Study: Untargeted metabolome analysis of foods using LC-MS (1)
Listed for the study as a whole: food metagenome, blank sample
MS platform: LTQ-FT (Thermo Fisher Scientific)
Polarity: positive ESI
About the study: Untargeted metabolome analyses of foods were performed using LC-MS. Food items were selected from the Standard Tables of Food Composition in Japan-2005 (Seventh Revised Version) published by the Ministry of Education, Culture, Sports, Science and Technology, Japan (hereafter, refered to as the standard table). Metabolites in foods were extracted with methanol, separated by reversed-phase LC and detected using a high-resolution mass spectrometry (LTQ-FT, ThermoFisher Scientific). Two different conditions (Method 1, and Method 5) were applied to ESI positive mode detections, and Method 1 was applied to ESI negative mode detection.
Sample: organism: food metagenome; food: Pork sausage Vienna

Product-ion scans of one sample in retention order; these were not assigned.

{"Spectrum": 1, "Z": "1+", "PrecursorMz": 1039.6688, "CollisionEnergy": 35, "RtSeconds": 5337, "ms2": {"520.3843": 100, "502.4133": 31, "521.3260": 16, "623.3186": 11, "534.4067": 6, "503.4855": 5, "980.7030": 2, "624.3850": 2, "535.4330": 1}}

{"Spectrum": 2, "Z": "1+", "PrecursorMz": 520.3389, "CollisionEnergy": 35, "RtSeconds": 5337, "ms2": {"503.4147": 100, "504.4120": 64, "183.9954": 17, "184.9855": 5, "186.0861": 2}}

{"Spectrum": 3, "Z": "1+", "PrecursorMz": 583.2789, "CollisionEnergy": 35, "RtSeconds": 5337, "ms2": {"498.3026": 100, "512.3234": 48, "272.2729": 18, "312.1676": 15, "470.3539": 11, "484.3575": 9, "565.4459": 8, "298.2627": 8, "227.0759": 8, "427.1979": 7, "399.2637": 6, "286.2054": 6, "324.2435": 5, "201.0049": 5, "261.2108": 3, "364.1996": 3, "523.2992": 2, "383.3089": 2}}

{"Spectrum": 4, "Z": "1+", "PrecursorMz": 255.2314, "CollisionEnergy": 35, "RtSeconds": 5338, "ms2": {"237.0945": 100, "219.2484": 25, "171.0706": 8, "199.0752": 6, "184.9904": 6, "157.0728": 4, "142.9572": 2, "213.1552": 2, "163.1416": 2, "129.0316": 1, "153.1717": 1, "149.1294": 1}}

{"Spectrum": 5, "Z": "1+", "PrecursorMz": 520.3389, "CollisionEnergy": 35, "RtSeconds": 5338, "ms2": {"502.4764": 100, "184.0072": 14}}

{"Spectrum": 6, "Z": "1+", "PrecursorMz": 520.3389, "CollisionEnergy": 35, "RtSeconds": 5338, "ms2": {"504.4315": 100, "184.0647": 13, "502.4706": 5, "185.1151": 5, "186.0605": 3}}

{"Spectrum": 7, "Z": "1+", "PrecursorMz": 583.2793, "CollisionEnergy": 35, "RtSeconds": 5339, "ms2": {"498.2168": 100, "512.3242": 68, "312.2369": 25, "272.1983": 22, "470.2623": 17, "427.2256": 13, "484.3210": 11, "565.2887": 11, "298.1744": 10, "226.9643": 9, "324.1935": 6, "286.1837": 6, "435.4326": 4, "253.1366": 4, "402.3539": 3, "376.1269": 3, "201.0876": 3, "514.1505": 3}}

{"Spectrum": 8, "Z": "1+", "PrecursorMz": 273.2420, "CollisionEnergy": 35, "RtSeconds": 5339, "ms2": {"255.2176": 100, "202.1667": 17, "121.1566": 13, "232.1640": 11, "94.9550": 11, "134.9449": 10, "253.1998": 10, "231.1830": 9, "215.1049": 8, "229.0909": 8, "201.1835": 7, "177.0522": 6, "256.2540": 6, "142.1329": 6, "227.1946": 5, "191.0634": 4, "119.0091": 4, "188.0048": 3}}

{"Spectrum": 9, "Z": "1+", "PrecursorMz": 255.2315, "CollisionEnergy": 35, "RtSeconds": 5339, "ms2": {"237.1395": 100, "219.1781": 22, "171.0729": 8, "185.0916": 6, "199.1086": 6, "157.0440": 4, "143.0678": 3, "163.1525": 2, "213.2278": 2, "129.0143": 1, "153.0318": 1, "148.9881": 1, "167.0974": 1}}

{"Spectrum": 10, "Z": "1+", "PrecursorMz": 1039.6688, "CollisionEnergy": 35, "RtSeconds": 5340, "ms2": {"521.3849": 100, "520.4299": 99, "503.4835": 46, "502.4671": 32, "522.3476": 27, "624.3628": 21, "623.2348": 17, "504.5838": 13, "625.1709": 8, "534.4161": 7, "535.4618": 6, "981.6531": 5, "982.6475": 2, "445.2228": 2, "1023.7524": 1, "625.9512": 1, "443.3569": 1}}

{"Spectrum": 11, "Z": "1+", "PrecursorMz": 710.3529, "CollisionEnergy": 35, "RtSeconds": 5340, "ms2": {"597.2885": 100, "312.2238": 4, "286.1687": 3}}

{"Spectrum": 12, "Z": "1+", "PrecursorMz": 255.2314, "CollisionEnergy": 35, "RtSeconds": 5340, "ms2": {"237.1675": 100, "219.1418": 25, "199.0820": 8, "171.0049": 8, "157.0415": 7, "185.0171": 6, "213.0613": 2, "149.1486": 2, "181.0614": 2, "143.0402": 2, "135.0637": 2, "128.9714": 1, "139.0130": 1, "153.0641": 1, "137.0444": 1, "163.1057": 1}}

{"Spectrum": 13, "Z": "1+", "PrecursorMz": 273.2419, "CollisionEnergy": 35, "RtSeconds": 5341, "ms2": {"231.1789": 100, "199.1874": 89, "255.1957": 81, "202.0533": 71, "201.1631": 35, "256.1748": 34, "271.7374": 31, "147.0806": 30, "211.1766": 29, "187.1899": 26, "245.2527": 25, "170.1490": 24, "229.2393": 21, "109.1352": 21, "240.9835": 18, "237.1511": 17, "203.9618": 16, "243.1918": 11}}

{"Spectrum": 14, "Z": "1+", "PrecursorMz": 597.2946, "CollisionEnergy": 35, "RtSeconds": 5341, "ms2": {"512.2899": 100, "286.1865": 48, "312.1922": 38, "513.3311": 35, "227.0368": 11, "287.2187": 7, "201.0335": 7, "427.1207": 7, "484.3342": 7, "262.0346": 7, "313.2363": 6, "580.4906": 4, "244.1901": 4, "399.2102": 3, "582.5141": 3, "449.3721": 3, "390.2839": 2, "385.1244": 2}}

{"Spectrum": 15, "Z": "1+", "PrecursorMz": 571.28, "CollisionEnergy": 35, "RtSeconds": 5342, "ms2": {"486.2481": 100, "458.3636": 74, "260.1136": 8, "553.4382": 7, "401.1149": 7, "373.2888": 6, "552.4821": 6, "338.2614": 6, "184.0878": 5, "286.3222": 5, "364.2430": 3, "275.2976": 2, "345.1826": 2, "423.2883": 2, "336.3406": 1, "175.0873": 1, "310.2475": 1, "359.2772": 1}}

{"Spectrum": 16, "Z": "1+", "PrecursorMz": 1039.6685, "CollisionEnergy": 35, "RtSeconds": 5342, "ms2": {"520.4732": 100, "521.4368": 99, "503.4541": 35, "502.4515": 30, "522.4386": 24, "624.3888": 16, "623.3418": 10, "534.4337": 8, "504.5244": 8, "535.4145": 6, "625.2556": 4, "981.7197": 4, "444.3429": 2, "536.6000": 1, "443.2900": 1, "980.9600": 1}}

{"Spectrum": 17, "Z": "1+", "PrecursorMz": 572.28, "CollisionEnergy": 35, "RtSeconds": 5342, "ms2": {"486.2792": 100, "458.2431": 75, "487.3461": 32, "459.2634": 24, "553.3144": 11, "260.2072": 11, "401.1312": 8, "338.0950": 8, "373.1569": 6, "364.2484": 4, "423.3792": 3, "554.4628": 3, "402.3101": 3, "286.2828": 3, "468.2994": 2, "261.2111": 2, "183.9026": 2, "310.2334": 2}}

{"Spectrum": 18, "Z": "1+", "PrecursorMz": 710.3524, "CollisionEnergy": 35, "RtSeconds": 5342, "ms2": {"597.2734": 100, "312.2472": 4, "286.2535": 2}}

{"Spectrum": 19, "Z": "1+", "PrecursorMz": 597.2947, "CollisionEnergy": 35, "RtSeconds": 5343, "ms2": {"512.2631": 100, "286.1621": 48, "312.1612": 44, "513.2516": 31, "427.2562": 9, "227.0246": 9, "201.0851": 8, "287.2090": 7, "484.2462": 6, "313.2749": 6, "262.0886": 4, "580.4460": 3, "399.1603": 3, "329.3015": 3, "485.3176": 2, "449.4515": 2, "244.1390": 2, "494.3022": 2}}

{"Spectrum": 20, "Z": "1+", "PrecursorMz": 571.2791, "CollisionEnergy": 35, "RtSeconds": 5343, "ms2": {"486.2471": 100, "458.2820": 80, "260.1700": 11, "338.2742": 11, "552.5411": 10, "553.3931": 9, "184.0440": 6, "373.1840": 5, "401.2081": 4, "286.2789": 3, "364.2450": 3, "487.4170": 3, "275.3251": 3, "488.3239": 3, "423.2557": 2, "373.9877": 2, "336.2309": 2, "449.2305": 2}}

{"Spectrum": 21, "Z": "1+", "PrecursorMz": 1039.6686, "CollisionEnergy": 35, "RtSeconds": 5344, "ms2": {"521.3691": 100, "520.4341": 87, "503.4038": 35, "502.3701": 31, "522.4845": 25, "624.3378": 12, "504.4716": 11, "535.4361": 9, "623.3917": 8, "534.4650": 8, "625.3592": 6, "981.4664": 4, "536.3857": 4, "982.6243": 2}}

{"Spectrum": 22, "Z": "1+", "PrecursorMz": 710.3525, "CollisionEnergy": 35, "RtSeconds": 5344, "ms2": {"597.2563": 100, "312.2590": 5, "286.1358": 3}}

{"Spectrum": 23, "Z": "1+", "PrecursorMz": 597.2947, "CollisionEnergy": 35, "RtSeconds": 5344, "ms2": {"512.2572": 100, "286.1945": 52, "312.1849": 43, "513.3868": 32, "227.0724": 11, "201.1000": 10, "287.1827": 8, "427.1311": 7, "484.3172": 6, "313.2470": 6, "262.1558": 5, "399.2274": 4, "244.1161": 4, "390.2050": 3, "485.3091": 3, "582.3140": 2, "470.2908": 2, "449.3929": 2}}

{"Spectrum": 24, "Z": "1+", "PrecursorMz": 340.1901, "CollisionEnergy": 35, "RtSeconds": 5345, "ms2": {"255.0428": 100, "227.0563": 26, "211.1382": 17, "213.1286": 9, "257.0918": 8, "218.1267": 5, "166.0851": 4, "237.1788": 3, "111.9436": 2, "187.1688": 2, "197.1937": 1, "133.0073": 1}}

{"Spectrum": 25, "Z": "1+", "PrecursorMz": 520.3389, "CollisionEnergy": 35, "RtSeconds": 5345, "ms2": {"502.4116": 100, "503.4905": 37, "184.0116": 17}}

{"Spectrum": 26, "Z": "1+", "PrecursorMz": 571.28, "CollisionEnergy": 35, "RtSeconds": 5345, "ms2": {"486.2092": 100, "458.2439": 81, "552.4118": 13, "553.4769": 12, "260.2156": 11, "184.0051": 9, "338.2859": 8, "373.1578": 8, "401.2314": 7, "364.2890": 3, "423.2798": 3, "286.1616": 3, "174.8032": 2, "468.2383": 2, "310.1890": 1, "459.2770": 1, "275.2865": 1, "336.1083": 1}}

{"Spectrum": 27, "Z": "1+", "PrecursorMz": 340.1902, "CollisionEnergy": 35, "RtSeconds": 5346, "ms2": {"255.0776": 100, "227.1568": 35, "211.1296": 17, "213.0942": 9, "257.1542": 7, "218.1833": 4, "166.1282": 4, "237.1846": 4, "111.9401": 3, "187.1322": 3, "133.0024": 2, "197.1284": 1}}

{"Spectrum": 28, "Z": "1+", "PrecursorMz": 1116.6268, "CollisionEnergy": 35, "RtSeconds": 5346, "ms2": {"578.5994": 100, "891.5051": 31, "647.3458": 29, "420.3448": 24, "1066.2848": 21, "713.6515": 19, "384.7541": 11, "380.6755": 7}}

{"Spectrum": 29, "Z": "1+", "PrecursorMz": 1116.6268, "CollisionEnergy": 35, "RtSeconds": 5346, "ms2": {"1081.6602": 100, "542.3658": 83, "1099.6003": 81, "522.4194": 77, "598.6880": 60, "862.5703": 58, "599.8586": 58, "1098.3754": 45, "805.3457": 29}}

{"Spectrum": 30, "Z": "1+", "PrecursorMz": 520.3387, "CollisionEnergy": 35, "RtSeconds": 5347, "ms2": {"502.3802": 100, "503.4387": 45, "184.0766": 18, "185.0285": 1}}

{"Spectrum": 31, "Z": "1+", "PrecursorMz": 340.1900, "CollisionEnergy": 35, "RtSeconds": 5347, "ms2": {"255.1373": 100, "227.0481": 33, "211.0280": 16, "213.0390": 8, "257.1291": 6, "218.1287": 5, "166.0474": 4, "112.0537": 4, "237.0611": 3, "187.0320": 3, "225.2172": 1, "197.0646": 1}}

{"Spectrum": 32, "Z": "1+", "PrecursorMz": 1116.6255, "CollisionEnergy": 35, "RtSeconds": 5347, "ms2": {"991.5325": 100, "542.7130": 34, "1017.4097": 32, "965.8544": 31}}

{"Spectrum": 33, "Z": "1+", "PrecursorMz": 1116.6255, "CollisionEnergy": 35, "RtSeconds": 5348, "ms2": {"690.7806": 100, "947.9552": 75, "1099.5844": 45, "1081.6566": 25, "497.4716": 25, "510.1993": 9}}

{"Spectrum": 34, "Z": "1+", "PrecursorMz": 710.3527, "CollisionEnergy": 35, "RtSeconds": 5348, "ms2": {"597.3088": 100, "598.3764": 81, "312.2665": 7, "286.2218": 5, "313.2850": 3}}

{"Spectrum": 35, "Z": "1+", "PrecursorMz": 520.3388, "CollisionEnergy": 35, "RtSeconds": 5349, "ms2": {"502.4230": 100, "503.5068": 38, "183.9907": 18, "185.0899": 1}}

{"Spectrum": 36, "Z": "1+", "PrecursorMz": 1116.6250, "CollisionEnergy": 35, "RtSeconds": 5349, "ms2": {"827.4731": 100, "520.2355": 95, "918.3834": 71, "975.6001": 56, "776.0780": 41, "595.9979": 28}}

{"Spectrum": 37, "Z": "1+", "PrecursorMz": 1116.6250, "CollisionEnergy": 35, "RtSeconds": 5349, "ms2": {"915.7394": 100, "1081.6447": 84, "1099.3597": 47, "975.2004": 31, "658.4318": 26, "598.2737": 20, "1065.7659": 10}}

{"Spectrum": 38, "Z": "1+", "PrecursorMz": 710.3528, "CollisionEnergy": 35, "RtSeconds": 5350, "ms2": {"597.3235": 100, "598.2945": 27, "312.1752": 6, "286.2137": 4, "313.2781": 1}}

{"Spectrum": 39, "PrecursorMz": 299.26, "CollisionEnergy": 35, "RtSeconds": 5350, "ms2": {"165.1192": 100, "286.1607": 88, "281.1385": 44, "263.3065": 21, "287.3116": 16, "227.1204": 16, "184.9056": 4, "242.8494": 3, "143.1711": 3, "269.0117": 3, "211.0564": 3, "201.0488": 2, "256.9656": 2, "111.9818": 2, "156.8660": 2, "171.1860": 2, "199.1615": 2, "245.1158": 1}}

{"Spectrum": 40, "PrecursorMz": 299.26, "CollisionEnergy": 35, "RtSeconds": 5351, "ms2": {"286.1815": 100, "165.0436": 89, "281.1293": 36, "263.1304": 17, "227.0821": 16, "287.3231": 7, "201.0889": 4, "269.1809": 3, "245.2436": 3, "112.0416": 3, "242.8662": 3, "199.0576": 3, "225.0446": 3, "228.1399": 2, "185.1817": 2, "171.0629": 2, "238.0971": 2, "256.7636": 2}}

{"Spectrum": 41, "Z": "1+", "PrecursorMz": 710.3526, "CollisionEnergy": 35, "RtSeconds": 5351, "ms2": {"597.3094": 100, "598.2935": 34, "312.1782": 6, "286.1775": 4, "313.3007": 2}}

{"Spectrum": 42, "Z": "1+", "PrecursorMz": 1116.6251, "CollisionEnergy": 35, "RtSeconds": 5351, "ms2": {"598.4744": 100, "1081.7456": 44, "758.6110": 43, "1100.5454": 23, "456.4810": 20, "1073.4736": 14, "335.0653": 12, "1080.1233": 12, "580.0589": 11, "612.4774": 11, "1099.7108": 10, "625.5299": 8, "950.4696": 7}}

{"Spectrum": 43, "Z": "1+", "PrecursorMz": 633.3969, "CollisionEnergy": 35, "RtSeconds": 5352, "ms2": {"615.3307": 100, "520.3907": 47, "469.1638": 34, "418.0299": 29, "601.3511": 28, "465.0450": 18, "560.6584": 18, "597.4088": 16, "561.3498": 16, "429.0374": 13, "361.4055": 12, "508.7355": 11, "616.3742": 9, "314.2484": 7, "587.3143": 7, "457.5449": 6, "466.7082": 6, "260.8972": 5}}

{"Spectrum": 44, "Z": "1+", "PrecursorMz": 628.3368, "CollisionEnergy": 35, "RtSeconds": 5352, "ms2": {"597.2822": 100, "583.3308": 17, "609.3052": 6, "600.4217": 2, "542.6089": 2, "578.5303": 2, "448.3972": 2, "440.4037": 2, "611.3965": 1, "373.6581": 1, "568.6733": 1, "372.0411": 1, "501.3412": 1, "286.1861": 1, "374.7567": 1, "340.9583": 1, "543.4302": 1}}

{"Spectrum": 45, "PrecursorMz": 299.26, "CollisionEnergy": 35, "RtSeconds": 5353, "ms2": {"286.1843": 100, "281.2287": 79, "263.1211": 43, "227.1810": 17, "287.2224": 15, "245.1697": 6, "225.1317": 4, "182.9690": 4, "211.0984": 4, "185.0280": 4, "170.9306": 4, "197.0415": 3, "199.0793": 3, "110.9974": 3, "221.2609": 2, "207.1734": 2, "280.1889": 2, "269.2082": 2}}

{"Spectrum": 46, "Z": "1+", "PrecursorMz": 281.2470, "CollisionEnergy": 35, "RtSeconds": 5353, "ms2": {"263.1528": 100, "245.2657": 29, "197.0158": 7, "211.0346": 6, "171.0360": 5, "225.1498": 5, "220.9983": 4, "183.1439": 4, "239.2818": 3, "169.0992": 3, "223.2089": 3, "185.1017": 3, "165.0872": 3, "157.0128": 3, "207.0938": 2, "125.0834": 2, "199.0923": 2, "205.2633": 1}}

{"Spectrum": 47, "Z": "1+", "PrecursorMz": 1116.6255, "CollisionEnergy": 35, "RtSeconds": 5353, "ms2": {"1013.0520": 100, "1100.5338": 80, "334.0972": 72, "1099.5603": 60, "1045.9076": 58, "741.0909": 49, "790.1746": 37, "1082.9200": 36, "1081.0525": 13}}

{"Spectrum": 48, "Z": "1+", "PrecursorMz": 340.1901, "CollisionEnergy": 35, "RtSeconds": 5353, "ms2": {"255.0986": 100, "229.1709": 71, "227.0681": 70, "256.0963": 57, "323.2672": 54, "324.3717": 24, "161.0152": 19, "186.9859": 17, "228.0871": 16, "257.1373": 15, "237.1129": 13, "199.0609": 13, "213.2050": 9, "181.1155": 8, "225.1601": 8, "134.9987": 7, "220.1348": 7, "107.0850": 7}}

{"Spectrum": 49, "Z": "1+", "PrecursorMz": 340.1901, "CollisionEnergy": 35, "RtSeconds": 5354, "ms2": {"255.1030": 100, "256.0772": 46, "323.2892": 38, "227.0534": 32, "228.1604": 18, "211.0320": 7, "218.1598": 7, "212.0371": 7, "257.0743": 6, "237.0496": 5, "111.9787": 5, "213.1114": 5, "132.9081": 3, "187.1423": 3, "214.1930": 3, "197.1702": 3, "219.1754": 2, "258.1030": 2}}

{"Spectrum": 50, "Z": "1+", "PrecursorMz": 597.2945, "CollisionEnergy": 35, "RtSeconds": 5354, "ms2": {"512.2165": 100, "312.1741": 84, "286.1436": 65, "227.0834": 21, "484.2721": 13, "201.0685": 11, "427.2335": 10, "470.2073": 4, "399.2913": 3, "390.2951": 3, "494.3165": 3, "468.3475": 3, "383.2233": 3, "197.0576": 2, "364.2778": 2, "449.4026": 2, "444.3112": 2, "381.0779": 1}}

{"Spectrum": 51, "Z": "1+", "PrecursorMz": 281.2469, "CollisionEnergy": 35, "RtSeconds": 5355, "ms2": {"263.1656": 100, "245.2732": 20, "221.1721": 6, "211.1601": 5, "225.1021": 4, "183.0776": 4, "185.0460": 4, "196.9777": 3, "239.2478": 3, "169.1608": 3, "171.0151": 2, "125.0195": 2, "199.1727": 2, "135.0241": 2, "179.0408": 2, "193.1002": 2, "223.2415": 1, "164.9868": 1}}

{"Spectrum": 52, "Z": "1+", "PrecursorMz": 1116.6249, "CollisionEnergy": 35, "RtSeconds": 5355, "ms2": {"1019.3071": 100, "580.2192": 73, "935.7268": 62, "424.1306": 48, "581.2314": 33, "1100.2849": 21, "1099.4138": 19, "815.9071": 15}}

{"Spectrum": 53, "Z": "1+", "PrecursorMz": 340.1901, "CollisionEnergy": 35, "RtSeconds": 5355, "ms2": {"255.1692": 100, "229.1796": 70, "227.0967": 68, "324.3640": 28, "161.0229": 22, "323.3571": 17, "199.1029": 15, "256.1719": 14, "257.1436": 11, "220.0421": 10, "187.0930": 10, "197.0725": 9, "130.9119": 9, "181.1692": 8, "134.9262": 7, "149.0381": 6, "213.1257": 6, "174.9129": 6}}

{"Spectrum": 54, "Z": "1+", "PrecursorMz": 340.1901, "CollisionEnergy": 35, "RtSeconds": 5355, "ms2": {"255.0779": 100, "256.0876": 53, "227.0566": 36, "228.0310": 18, "218.1211": 9, "211.0541": 7, "322.8008": 6, "212.0792": 6, "213.0860": 6, "237.1741": 5, "112.0023": 5, "257.2076": 4, "305.3364": 3, "214.1881": 3, "187.1024": 3, "197.0819": 3, "258.2377": 2, "238.2195": 2}}

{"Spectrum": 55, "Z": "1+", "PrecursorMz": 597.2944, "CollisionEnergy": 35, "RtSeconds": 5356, "ms2": {"312.2675": 100, "512.2526": 98, "286.1583": 73, "227.1586": 25, "484.3779": 15, "201.0904": 13, "427.1865": 9, "390.2928": 5, "399.2333": 4, "470.3517": 4, "364.3068": 3, "449.3525": 3, "329.1194": 3, "199.0877": 3, "383.2236": 2, "514.1720": 2, "244.1352": 2, "475.2651": 2}}

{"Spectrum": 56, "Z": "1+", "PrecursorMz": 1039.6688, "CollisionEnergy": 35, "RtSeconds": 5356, "ms2": {"520.4475": 100, "502.4187": 36, "623.2889": 11, "534.3784": 10, "980.6891": 3, "1021.3884": 2}}

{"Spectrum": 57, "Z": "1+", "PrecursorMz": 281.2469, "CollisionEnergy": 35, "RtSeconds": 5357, "ms2": {"263.1997": 100, "245.2473": 30, "185.1559": 6, "221.2672": 5, "239.2874": 4, "207.2048": 4, "225.1201": 3, "177.0072": 3, "197.1551": 3, "171.1002": 3, "211.2210": 3, "149.0806": 2, "183.1305": 2, "152.8875": 2, "151.0452": 2, "199.2094": 2, "121.0823": 2, "135.0094": 2}}

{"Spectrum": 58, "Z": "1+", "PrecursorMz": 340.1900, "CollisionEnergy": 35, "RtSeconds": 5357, "ms2": {"255.0529": 100, "229.0968": 78, "227.0762": 78, "323.3000": 61, "256.0986": 45, "324.2959": 26, "161.0375": 23, "187.0367": 22, "228.1356": 17, "199.1716": 13, "257.1041": 12, "197.1419": 10, "237.1187": 9, "131.0122": 9, "220.2337": 8, "181.0837": 6, "173.0817": 6, "106.8577": 6}}

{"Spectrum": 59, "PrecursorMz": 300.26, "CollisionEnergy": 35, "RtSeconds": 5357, "ms2": {"286.2152": 100, "287.1994": 98, "227.0454": 28, "228.1352": 22, "282.2653": 9, "288.2022": 6, "281.3411": 5, "264.2538": 5, "200.9476": 3, "242.9587": 3, "269.1967": 3, "283.1279": 2, "273.2752": 2, "268.1862": 2, "87.0698": 2, "254.2801": 2, "290.7282": 2, "214.9348": 2}}

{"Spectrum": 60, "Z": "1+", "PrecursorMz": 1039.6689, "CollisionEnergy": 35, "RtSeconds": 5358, "ms2": {"520.3829": 100, "502.4014": 36, "623.3209": 13, "534.3307": 7, "980.5746": 3, "443.2925": 1}}

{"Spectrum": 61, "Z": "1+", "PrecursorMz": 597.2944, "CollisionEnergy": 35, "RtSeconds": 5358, "ms2": {"512.2693": 100, "312.2518": 96, "286.2442": 76, "227.1032": 28, "200.9775": 13, "427.2615": 10, "484.4009": 8, "390.3539": 4, "399.2214": 4, "329.3087": 2, "409.2662": 2, "244.0805": 2, "579.3632": 2, "494.3951": 2, "449.3360": 1, "444.2575": 1, "199.0686": 1, "470.2812": 1}}

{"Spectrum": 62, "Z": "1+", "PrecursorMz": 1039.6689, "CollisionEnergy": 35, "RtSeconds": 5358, "ms2": {"520.3993": 100, "502.4359": 32, "521.3648": 29, "503.4844": 11, "623.2579": 10, "534.4585": 5, "624.3703": 4, "535.4584": 3, "980.5737": 1, "443.1898": 1, "981.6191": 1}}

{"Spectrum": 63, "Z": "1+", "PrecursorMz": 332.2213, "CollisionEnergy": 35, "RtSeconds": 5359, "ms2": {"302.2696": 100, "241.1242": 98, "259.1807": 78, "210.1848": 59, "229.1115": 27, "135.0509": 26, "314.2149": 24, "243.2324": 12, "211.1725": 11, "315.3346": 10, "177.0457": 10, "145.0045": 9, "227.1826": 8, "231.1272": 8, "183.1935": 7, "297.3634": 6, "175.0838": 5, "156.0917": 5}}

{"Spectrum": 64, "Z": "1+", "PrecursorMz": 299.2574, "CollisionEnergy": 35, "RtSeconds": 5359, "ms2": {"286.2267": 100, "287.1983": 85, "227.1280": 16, "282.1214": 14, "288.2588": 13, "264.2384": 12, "228.0949": 8, "166.1348": 7, "269.0880": 4, "200.9818": 3, "242.0258": 3, "112.0115": 2, "268.2070": 2, "270.2308": 2, "263.2253": 2, "246.2282": 2, "281.1530": 2, "205.8145": 1}}

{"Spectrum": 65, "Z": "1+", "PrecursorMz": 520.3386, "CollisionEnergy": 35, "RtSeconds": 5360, "ms2": {"502.5087": 100, "184.0447": 17}}

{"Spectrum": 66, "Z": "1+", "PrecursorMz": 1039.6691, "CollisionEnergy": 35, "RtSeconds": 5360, "ms2": {"520.4710": 100, "502.4978": 32, "623.2624": 12, "534.4034": 4, "980.5205": 2}}

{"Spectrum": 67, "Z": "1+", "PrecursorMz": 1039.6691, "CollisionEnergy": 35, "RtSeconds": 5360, "ms2": {"520.3807": 100, "502.4583": 37, "521.3774": 26, "623.3201": 12, "503.4587": 9, "534.4410": 6, "624.4979": 3, "535.5643": 2, "980.5476": 2, "981.6218": 1}}

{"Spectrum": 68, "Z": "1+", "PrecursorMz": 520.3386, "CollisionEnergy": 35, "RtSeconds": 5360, "ms2": {"504.4704": 100, "503.5288": 57, "184.0462": 10, "185.1036": 6, "502.3626": 6, "185.9965": 3, "337.3215": 2}}

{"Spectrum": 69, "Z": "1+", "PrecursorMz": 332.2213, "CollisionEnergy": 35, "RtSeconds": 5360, "ms2": {"302.2151": 100, "241.1502": 90, "259.2023": 68, "210.1997": 41, "229.1367": 34, "135.0484": 24, "315.1558": 17, "211.2116": 13, "226.9921": 13, "314.2424": 10, "201.1840": 8, "174.9018": 7, "145.0745": 6, "177.1673": 6, "158.9558": 5, "231.1649": 3, "191.2107": 3, "199.1742": 3}}

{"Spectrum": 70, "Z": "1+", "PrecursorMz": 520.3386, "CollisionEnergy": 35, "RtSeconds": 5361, "ms2": {"502.3943": 100, "184.0052": 15}}

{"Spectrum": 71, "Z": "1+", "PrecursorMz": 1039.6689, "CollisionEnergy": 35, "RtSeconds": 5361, "ms2": {"520.3983": 100, "521.3778": 48, "502.4688": 35, "503.5050": 20, "624.4168": 8, "534.4695": 5, "623.5078": 5, "535.5372": 4, "981.7552": 2, "1022.3557": 2, "645.7790": 1, "980.5894": 1}}

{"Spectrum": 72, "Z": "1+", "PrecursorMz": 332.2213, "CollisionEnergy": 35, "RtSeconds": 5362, "ms2": {"302.3113": 100, "241.1724": 91, "259.1670": 62, "210.1733": 47, "229.1259": 22, "134.9977": 20, "211.0162": 12, "314.2637": 12, "315.1830": 11, "175.0809": 9, "201.0536": 8, "176.9615": 8, "145.0193": 7, "243.2361": 6, "156.0666": 4, "227.1082": 3, "170.0824": 3, "279.2773": 3}}

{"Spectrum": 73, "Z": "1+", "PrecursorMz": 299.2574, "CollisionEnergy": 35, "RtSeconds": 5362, "ms2": {"282.1512": 100, "264.2216": 89, "287.2556": 58, "286.2690": 53, "165.1314": 41, "227.2010": 10, "226.2195": 9, "246.2976": 9, "228.1563": 8, "97.9908": 8, "270.1204": 7, "288.3261": 7, "184.1297": 4, "193.1586": 4, "154.8677": 4, "183.1929": 4, "257.0364": 3, "254.9916": 3}}

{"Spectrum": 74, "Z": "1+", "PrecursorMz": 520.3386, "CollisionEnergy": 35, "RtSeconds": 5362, "ms2": {"503.4576": 100, "504.4345": 73, "184.0220": 19, "184.9674": 5, "502.3536": 3, "186.0711": 2, "437.3909": 1}}
